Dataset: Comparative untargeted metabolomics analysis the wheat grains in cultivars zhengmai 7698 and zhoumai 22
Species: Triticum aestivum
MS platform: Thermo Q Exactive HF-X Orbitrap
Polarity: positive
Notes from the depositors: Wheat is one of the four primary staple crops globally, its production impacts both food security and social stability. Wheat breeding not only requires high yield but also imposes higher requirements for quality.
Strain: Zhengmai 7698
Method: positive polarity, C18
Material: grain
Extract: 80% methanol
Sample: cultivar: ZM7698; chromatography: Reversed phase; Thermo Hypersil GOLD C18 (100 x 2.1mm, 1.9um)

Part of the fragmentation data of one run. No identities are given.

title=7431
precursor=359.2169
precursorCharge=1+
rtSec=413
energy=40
215.933 | 2.0
215.957 | 0.5
300.969 | 0.6
313.205 | 0.9
359.217 | 100.0

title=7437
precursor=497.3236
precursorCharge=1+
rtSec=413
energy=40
64.978 | 2.7
90.977 | 2.5
104.107 | 2.3
143.818 | 1.8
184.074 | 2.9
214.155 | 6.6
214.181 | 24.7
300.961 | 8.7
361.227 | 2.5
411.784 | 2.2
497.330 | 100.0

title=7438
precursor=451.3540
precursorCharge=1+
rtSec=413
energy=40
64.978 | 8.9
65.006 | 7.2
81.071 | 7.3
90.977 | 6.7
94.873 | 6.9
214.102 | 8.3
214.138 | 30.0
214.177 | 42.2
214.218 | 6.5
284.357 | 7.7
300.964 | 15.6
433.346 | 57.0
451.354 | 100.0

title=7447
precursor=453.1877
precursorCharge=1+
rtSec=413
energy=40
107.086 | 80.9
300.967 | 100.0
389.075 | 70.5

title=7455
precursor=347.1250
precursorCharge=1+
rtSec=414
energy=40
80.948 | 9.5
84.960 | 2.6
90.977 | 2.8
95.086 | 2.3
136.062 | 4.0
170.022 | 6.1
175.097 | 2.7
181.010 | 2.6
183.092 | 11.0
185.046 | 3.7
278.893 | 4.1
291.120 | 14.9
300.975 | 4.7
302.285 | 2.7
315.156 | 7.5
315.193 | 22.6
329.210 | 5.2
330.281 | 11.6
333.190 | 3.6
347.126 | 100.0

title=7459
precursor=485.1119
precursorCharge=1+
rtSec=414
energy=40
53.922 | 3.5
53.927 | 5.4
53.930 | 5.8
64.978 | 5.5
133.101 | 2.7
134.971 | 3.4
137.012 | 3.5
151.003 | 2.8
225.849 | 2.5
288.921 | 2.9
300.949 | 8.4
347.334 | 3.0
359.217 | 19.0
485.113 | 100.0

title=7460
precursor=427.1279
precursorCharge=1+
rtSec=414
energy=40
55.055 | 4.0
81.070 | 4.7
93.070 | 4.0
95.086 | 3.1
241.112 | 4.0
260.201 | 4.6
353.201 | 4.9
359.217 | 100.0
360.220 | 5.1
427.134 | 93.8

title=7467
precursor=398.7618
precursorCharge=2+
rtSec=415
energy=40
56.966 | 20.3
64.978 | 18.0
71.073 | 10.3
86.097 | 53.4
95.086 | 7.6
125.000 | 23.1
163.016 | 24.8
194.936 | 11.1
214.386 | 41.4
262.923 | 22.9
300.975 | 10.3
313.208 | 15.8
319.194 | 93.0
320.198 | 17.0
321.208 | 19.3
337.205 | 66.5
338.207 | 12.7
339.220 | 33.5
353.200 | 10.3
366.269 | 11.2
478.329 | 100.0
479.333 | 18.9

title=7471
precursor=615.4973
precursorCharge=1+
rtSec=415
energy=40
67.055 | 3.6
81.070 | 4.5
88.879 | 3.4
188.121 | 3.1
245.224 | 3.4
248.726 | 3.5
300.949 | 5.6
300.998 | 4.4
467.348 | 3.2
562.370 | 3.8
615.496 | 100.0

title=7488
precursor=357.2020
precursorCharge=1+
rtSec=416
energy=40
62.982 | 2.2
73.047 | 8.0
74.047 | 1.1
81.070 | 1.1
84.960 | 1.1
90.977 | 36.4
91.058 | 6.4
182.229 | 1.3
220.935 | 19.8
220.958 | 1.7
270.977 | 1.3
287.008 | 2.6
288.922 | 26.4
300.944 | 1.4
300.979 | 2.3
325.171 | 1.6
339.189 | 7.1
342.997 | 1.5
357.202 | 100.0

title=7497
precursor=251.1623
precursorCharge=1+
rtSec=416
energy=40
215.869 | 100.0

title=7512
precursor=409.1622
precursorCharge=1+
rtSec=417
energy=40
80.948 | 0.7
81.070 | 0.5
86.097 | 0.6
90.977 | 1.1
289.105 | 0.5
300.954 | 0.7
317.178 | 0.8
377.229 | 1.2
409.162 | 100.0

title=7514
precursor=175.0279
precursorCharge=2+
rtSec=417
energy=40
84.960 | 100.0
102.971 | 10.6
105.070 | 3.7
119.086 | 6.6
133.101 | 7.8
143.002 | 4.9
147.117 | 4.9
161.012 | 8.5
213.679 | 7.7

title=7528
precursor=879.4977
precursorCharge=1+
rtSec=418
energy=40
124.938 | 6.1
142.948 | 3.4
268.980 | 6.8
283.020 | 4.7
286.990 | 100.0
305.001 | 4.9
437.204 | 3.2
461.205 | 4.6
879.497 | 44.5

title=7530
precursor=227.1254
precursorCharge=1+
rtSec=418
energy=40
90.977 | 100.0
158.964 | 18.5

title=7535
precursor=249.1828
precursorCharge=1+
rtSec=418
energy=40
57.071 | 46.6
58.066 | 75.2
67.055 | 40.0
69.071 | 48.9
81.070 | 71.0
84.960 | 90.5
86.097 | 40.2
95.086 | 51.2
98.097 | 55.4
98.976 | 43.5
102.092 | 43.9
105.070 | 66.7
107.085 | 53.1
121.101 | 59.1
126.038 | 35.0
133.101 | 65.6
160.075 | 75.1
166.191 | 33.2
174.901 | 35.9
193.006 | 38.0
220.906 | 100.0
234.926 | 42.9

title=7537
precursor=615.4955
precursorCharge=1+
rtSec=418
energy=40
81.071 | 2.9
95.086 | 4.8
300.925 | 2.7
300.974 | 4.6
353.940 | 3.1
462.532 | 2.7
615.495 | 100.0

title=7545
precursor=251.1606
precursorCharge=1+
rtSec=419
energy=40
195.063 | 100.0

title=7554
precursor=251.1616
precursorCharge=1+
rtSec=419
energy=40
214.687 | 100.0

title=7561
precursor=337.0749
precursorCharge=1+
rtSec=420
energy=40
67.055 | 5.8
69.070 | 3.9
81.070 | 5.6
95.086 | 4.8
218.868 | 3.1
300.967 | 9.5
337.076 | 100.0

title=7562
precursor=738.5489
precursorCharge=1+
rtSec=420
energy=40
79.957 | 0.7
82.057 | 2.9
82.063 | 2.4
100.991 | 0.6
154.889 | 0.6
184.074 | 1.7
218.113 | 4.8
484.318 | 3.1
738.549 | 100.0

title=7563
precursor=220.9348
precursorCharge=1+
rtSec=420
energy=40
57.071 | 4.2
58.066 | 95.3
74.061 | 3.7
90.977 | 100.0
96.081 | 3.2
137.060 | 3.6
138.091 | 3.1
148.076 | 5.4
160.076 | 6.1
161.097 | 3.4
165.055 | 7.6
179.107 | 6.5

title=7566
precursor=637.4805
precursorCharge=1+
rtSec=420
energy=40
79.054 | 1.4
81.070 | 1.8
95.086 | 2.2
107.099 | 1.2
248.103 | 1.4
300.978 | 3.2
301.216 | 2.2
357.240 | 1.9
637.482 | 100.0

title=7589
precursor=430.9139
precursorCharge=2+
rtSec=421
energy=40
69.071 | 8.1
84.081 | 4.7
90.977 | 90.0
95.086 | 5.1
110.097 | 7.8
119.086 | 5.6
133.101 | 5.1
158.964 | 42.1
187.148 | 12.5
213.817 | 6.3
213.843 | 23.6
222.186 | 5.2
224.238 | 26.1
225.241 | 4.7
226.951 | 100.0
236.238 | 4.9
250.254 | 5.2
262.217 | 39.2
263.221 | 6.7
300.958 | 7.8
412.358 | 15.3
413.365 | 5.2

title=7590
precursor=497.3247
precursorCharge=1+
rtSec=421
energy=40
64.978 | 2.6
81.071 | 2.0
90.977 | 1.7
184.074 | 3.3
292.928 | 2.5
300.968 | 5.1
479.316 | 2.9
497.330 | 100.0

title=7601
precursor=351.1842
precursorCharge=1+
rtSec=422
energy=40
56.966 | 19.7
90.977 | 31.9
97.968 | 4.1
110.975 | 5.0
127.006 | 4.7
145.017 | 5.4
191.104 | 24.5
195.100 | 7.2
220.935 | 6.7
241.111 | 3.6
263.129 | 70.6
264.133 | 4.8
281.142 | 54.5
282.145 | 3.7
282.906 | 18.4
300.916 | 4.0
300.950 | 9.2
319.194 | 20.2
322.915 | 4.2
333.171 | 14.7
337.205 | 18.0
351.182 | 100.0

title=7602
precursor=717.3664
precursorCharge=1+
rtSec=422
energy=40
65.901 | 11.4
90.084 | 13.0
93.117 | 12.5
124.938 | 25.0
153.053 | 13.1
300.976 | 40.2
326.066 | 12.8
457.544 | 13.8
461.205 | 17.0
555.314 | 100.0

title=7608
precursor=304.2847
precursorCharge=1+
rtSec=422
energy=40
56.050 | 7.0
57.071 | 5.8
58.066 | 5.9
67.055 | 2.1
71.086 | 3.1
74.061 | 7.4
81.070 | 2.1
88.076 | 25.4
90.977 | 4.3
91.055 | 5.7
95.049 | 2.8
95.086 | 2.2
98.060 | 1.7
109.065 | 4.9
118.087 | 6.2
122.081 | 5.6
256.264 | 35.3
257.267 | 3.6
286.273 | 2.1
300.941 | 1.7
300.982 | 2.5
304.288 | 100.0

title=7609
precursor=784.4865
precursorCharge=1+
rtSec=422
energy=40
60.082 | 3.6
71.074 | 3.9
86.097 | 26.1
124.938 | 40.1
125.000 | 18.5
142.948 | 10.5
146.982 | 12.2
184.074 | 100.0
198.976 | 3.6
216.152 | 8.3
216.178 | 5.8
300.965 | 4.1
461.204 | 90.5
462.206 | 4.2
601.512 | 3.8
725.495 | 6.6

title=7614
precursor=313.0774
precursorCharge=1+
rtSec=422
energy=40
57.071 | 4.5
71.086 | 3.2
73.047 | 9.2
91.058 | 4.2
95.086 | 3.2
265.020 | 5.0
266.999 | 19.9
281.051 | 11.7
283.030 | 24.8
284.032 | 3.0
297.046 | 6.9
299.062 | 100.0
300.063 | 15.4

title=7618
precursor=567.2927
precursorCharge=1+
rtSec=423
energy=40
63.030 | 2.5
63.034 | 2.1
90.977 | 3.8
158.964 | 1.9
163.112 | 1.7
218.051 | 1.4
226.952 | 3.9
300.965 | 0.6
323.185 | 0.8
362.927 | 0.6
567.292 | 100.0

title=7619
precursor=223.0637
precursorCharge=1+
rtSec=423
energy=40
73.048 | 9.6
84.960 | 2.4
91.058 | 5.9
133.101 | 5.8
150.127 | 2.8
191.002 | 12.8
191.105 | 3.9
207.033 | 18.1
209.012 | 76.3
215.912 | 6.4
223.064 | 100.0

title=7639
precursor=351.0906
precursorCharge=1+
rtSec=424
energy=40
56.966 | 2.1
84.960 | 0.6
90.977 | 6.3
110.976 | 0.8
145.017 | 0.7
166.097 | 0.6
191.104 | 5.7
195.100 | 1.7
215.233 | 0.8
215.268 | 1.6
218.869 | 0.8
220.935 | 1.1
263.127 | 12.0
281.143 | 5.8
282.904 | 3.2
300.917 | 0.9
300.974 | 0.6
319.194 | 4.3
333.170 | 2.5
333.211 | 0.7
337.205 | 3.3
351.091 | 100.0

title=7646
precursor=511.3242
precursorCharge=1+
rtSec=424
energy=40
64.978 | 1.5
86.097 | 1.0
90.977 | 1.8
146.107 | 1.2
169.056 | 1.1
184.075 | 1.7
185.044 | 3.6
217.091 | 2.6
217.117 | 6.8
297.141 | 1.1
300.949 | 1.7
300.981 | 1.9
307.320 | 1.0
449.325 | 3.0
478.419 | 1.2
493.317 | 1.1
511.326 | 100.0

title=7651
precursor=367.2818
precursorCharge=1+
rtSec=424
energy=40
64.978 | 0.7
81.070 | 1.2
84.960 | 0.9
90.977 | 1.8
213.867 | 1.1
213.888 | 12.5
220.935 | 1.2
286.792 | 0.7
300.941 | 1.3
300.982 | 2.1
335.222 | 5.9
353.204 | 1.3
367.284 | 100.0

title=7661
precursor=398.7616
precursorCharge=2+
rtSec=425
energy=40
56.966 | 20.1
64.978 | 16.9
86.097 | 45.6
125.000 | 13.8
148.994 | 13.6
163.016 | 18.3
206.982 | 17.3
216.316 | 15.1
223.013 | 38.1
224.992 | 30.0
241.023 | 23.6
262.922 | 16.9
313.206 | 12.0
319.195 | 75.6
320.197 | 10.9
321.211 | 20.1
337.205 | 57.3
339.221 | 27.2
353.040 | 73.1
371.051 | 100.0
478.329 | 85.2
479.331 | 15.0

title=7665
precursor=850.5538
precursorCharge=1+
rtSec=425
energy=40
86.097 | 17.1
111.051 | 7.3
115.894 | 8.0
146.982 | 34.7
165.066 | 7.4
215.258 | 100.0
230.104 | 7.6
300.981 | 12.8
301.221 | 9.5
531.698 | 8.1
723.492 | 12.3
737.606 | 7.7
782.569 | 38.2

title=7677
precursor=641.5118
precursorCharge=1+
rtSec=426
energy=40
94.006 | 2.5
115.858 | 2.3
149.954 | 2.7
194.154 | 2.7
214.154 | 41.6
300.968 | 10.6
318.285 | 2.5
395.096 | 2.8
459.526 | 3.1
600.037 | 2.5
641.510 | 100.0

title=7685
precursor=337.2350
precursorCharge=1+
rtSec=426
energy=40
300.963 | 26.1
337.236 | 100.0

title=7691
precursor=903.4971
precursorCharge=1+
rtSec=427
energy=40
124.938 | 4.5
142.948 | 3.5
268.980 | 7.3
286.990 | 100.0
300.937 | 5.5
300.983 | 7.7
309.336 | 3.2
461.202 | 5.2
903.497 | 40.4

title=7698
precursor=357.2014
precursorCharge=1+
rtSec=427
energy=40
73.047 | 9.4
90.977 | 43.0
91.058 | 8.0
95.086 | 1.4
107.052 | 1.4
216.225 | 2.6
216.251 | 7.6
220.935 | 25.6
257.115 | 1.3
287.008 | 2.1
288.886 | 1.4
288.922 | 28.2
289.176 | 1.9
300.971 | 3.1
325.170 | 1.3
339.190 | 4.1
343.001 | 1.5
357.201 | 100.0

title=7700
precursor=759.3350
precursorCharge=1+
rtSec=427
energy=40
60.082 | 4.1
86.097 | 20.5
125.000 | 16.4
177.055 | 3.6
184.073 | 100.0
185.077 | 9.0
759.334 | 5.4

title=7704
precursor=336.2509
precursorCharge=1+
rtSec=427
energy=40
55.055 | 0.8
64.978 | 1.1
67.055 | 0.9
69.070 | 1.0
81.070 | 1.1
90.977 | 0.8
93.070 | 0.6
95.086 | 1.1
107.086 | 0.6
109.101 | 0.9
123.116 | 0.6
180.100 | 0.8
194.116 | 1.2
218.869 | 0.8
300.974 | 1.4
322.053 | 1.5
336.255 | 100.0

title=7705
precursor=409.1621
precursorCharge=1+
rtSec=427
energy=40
80.948 | 0.7
81.070 | 0.5
86.097 | 0.8
90.977 | 1.7
289.104 | 0.7
300.946 | 0.6
300.981 | 0.5
317.178 | 1.5
377.229 | 1.0
409.162 | 100.0

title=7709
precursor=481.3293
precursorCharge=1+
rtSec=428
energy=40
59.986 | 3.8
61.030 | 4.0
64.978 | 4.1
84.960 | 3.9
90.977 | 8.8
203.054 | 10.4
300.952 | 14.7
300.988 | 4.9
350.894 | 6.5
437.074 | 4.5
461.044 | 4.7
481.330 | 100.0

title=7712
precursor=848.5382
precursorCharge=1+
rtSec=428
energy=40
72.032 | 13.0
86.097 | 39.8
146.982 | 59.8
295.100 | 13.4
300.944 | 59.6
300.987 | 39.9
710.193 | 26.6
721.477 | 19.7
780.545 | 100.0

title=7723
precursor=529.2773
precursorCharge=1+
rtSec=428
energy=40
64.978 | 10.6
90.977 | 6.3
113.018 | 5.2
177.055 | 7.4
213.908 | 5.8
213.929 | 100.0
256.904 | 11.5
300.956 | 24.6
324.895 | 9.2
392.879 | 17.3
416.151 | 5.9

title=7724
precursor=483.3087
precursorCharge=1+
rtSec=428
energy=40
62.982 | 2.4
64.978 | 5.2
80.948 | 4.8
90.977 | 6.4
104.107 | 3.8
105.913 | 2.7
184.073 | 4.2
213.855 | 3.4
213.889 | 8.4
213.928 | 16.5
213.968 | 3.9
214.002 | 2.9
214.098 | 2.8
288.917 | 4.6
300.968 | 5.8
451.350 | 10.6
465.290 | 3.8
467.727 | 2.6
483.302 | 100.0

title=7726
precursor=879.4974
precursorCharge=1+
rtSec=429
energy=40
124.938 | 5.5
142.948 | 3.3
217.907 | 4.2
268.979 | 6.2
283.018 | 4.5
286.990 | 100.0
305.001 | 4.4
437.203 | 3.3
461.203 | 5.0
879.496 | 37.5

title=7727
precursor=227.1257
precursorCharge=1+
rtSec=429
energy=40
90.977 | 100.0
158.964 | 19.2

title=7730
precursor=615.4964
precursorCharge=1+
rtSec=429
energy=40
58.939 | 1.8
67.055 | 2.8
69.071 | 2.5
81.071 | 4.5
95.087 | 3.1
97.953 | 1.9
105.070 | 2.4
119.086 | 2.3
300.956 | 4.5
615.496 | 100.0

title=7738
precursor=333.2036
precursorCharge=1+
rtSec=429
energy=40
90.977 | 0.5
135.003 | 2.3
226.045 | 0.5
300.975 | 1.1
301.075 | 0.5
333.203 | 100.0

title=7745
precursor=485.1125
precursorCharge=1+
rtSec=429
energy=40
53.900 | 2.5
53.902 | 2.6
53.923 | 2.3
53.927 | 4.7
53.930 | 4.4
61.079 | 2.1
64.978 | 3.6
90.977 | 4.0
91.932 | 2.6
104.107 | 3.8
105.112 | 2.2
184.073 | 3.0
214.839 | 6.8
214.865 | 26.5
300.945 | 5.0
300.985 | 5.1
355.184 | 3.5
452.363 | 2.8
453.296 | 3.5
485.113 | 100.0

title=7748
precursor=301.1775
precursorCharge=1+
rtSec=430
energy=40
57.071 | 0.6
70.066 | 1.1
88.076 | 0.9
106.086 | 0.7
107.085 | 0.5
216.077 | 2.0
216.104 | 0.7
284.294 | 0.8
301.177 | 100.0

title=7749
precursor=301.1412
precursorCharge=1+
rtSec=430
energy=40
217.903 | 3.7
301.140 | 100.0

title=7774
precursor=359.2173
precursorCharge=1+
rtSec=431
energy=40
62.982 | 0.5
229.118 | 2.9
300.975 | 0.6
313.206 | 0.8
327.184 | 0.7
341.206 | 0.7
345.054 | 0.6
359.217 | 100.0

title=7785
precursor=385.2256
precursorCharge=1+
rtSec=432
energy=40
56.966 | 17.3
187.065 | 4.5
205.075 | 5.7
223.101 | 15.2
239.096 | 3.1
241.111 | 84.7
242.115 | 6.4
255.126 | 4.4
259.122 | 32.9
300.965 | 3.0
335.189 | 10.0
353.200 | 100.0
354.202 | 9.4
371.210 | 64.0
372.213 | 5.5
385.230 | 15.9

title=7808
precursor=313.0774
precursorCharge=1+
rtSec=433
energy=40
57.071 | 4.6
73.047 | 8.1
91.058 | 5.1
95.086 | 3.1
265.020 | 5.1
266.999 | 18.4
281.051 | 11.8
283.030 | 23.2
297.046 | 5.9
299.062 | 100.0
299.148 | 5.7
300.063 | 14.4
300.968 | 4.7

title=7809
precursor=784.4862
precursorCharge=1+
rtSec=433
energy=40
60.081 | 3.2
86.097 | 25.0
124.938 | 32.6
125.000 | 15.1
142.948 | 7.9
146.982 | 11.0
184.073 | 100.0
215.053 | 13.9
300.953 | 3.7
461.204 | 73.2
462.200 | 4.0
601.497 | 4.6
725.495 | 4.8

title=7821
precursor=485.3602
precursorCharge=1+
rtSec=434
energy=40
53.900 | 2.1
53.927 | 3.8
53.930 | 2.8
64.978 | 2.9
85.117 | 2.4
90.977 | 2.4
104.107 | 4.2
114.925 | 2.0
300.951 | 5.0
300.985 | 2.1
359.216 | 2.4
427.153 | 3.5
485.355 | 100.0
